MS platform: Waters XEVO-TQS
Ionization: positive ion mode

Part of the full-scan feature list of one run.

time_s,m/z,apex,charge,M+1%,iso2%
558,768.563,1.1e8,-,-,-
558,625.032,1.1e8,-,-,-
558,745.197,1.1e8,-,-,-
558,768.051,1.1e8,-,-,-
558,768.692,1.1e8,-,-,-
558,768.179,1.1e8,-,-,-
558,745.261,1.1e8,-,-,-
558,599.872,1.1e8,-,-,-
558,768.756,8.5e7,-,-,-
558,768.948,8.1e7,-,-,-
558,577.017,6.9e7,-,-,-
560,575.480,1.3e8,-,-,-
560,626.825,1.3e8,-,-,-
560,575.224,1.3e8,-,-,-
560,603.073,1.3e8,-,-,-
560,575.544,1.3e8,-,-,-
560,603.777,1.3e8,-,-,-
564,146.745,1.3e8,-,-,-
564,147.194,1.3e8,-,-,-
564,146.681,1.3e8,-,-,-
564,146.617,1.3e8,-,-,-
564,144.440,1.3e8,-,-,-
564,147.258,1.2e8,-,-,-
564,146.553,1.2e8,-,-,-
564,145.400,1.1e8,-,-,-
564,146.489,1.0e8,-,-,-
564,147.322,9.8e7,-,-,-
564,146.425,7.3e7,-,-,-
564,144.376,6.9e7,-,-,-
564,147.386,6.3e7,-,-,-
564,145.465,5.5e7,-,-,-
570,616.133,2.1e7,-,-,-
570,616.261,1.7e7,-,-,-
570,615.877,1.6e7,-,-,-
570,615.749,1.5e7,-,-,-
570,234.090,1.0e7,-,-,-
574,178.124,2.6e6,-,-,-
574,113.893,2.5e6,-,-,-
574,280.706,2.1e6,-,-,-
576,293.128,7.0e6,-,-,-
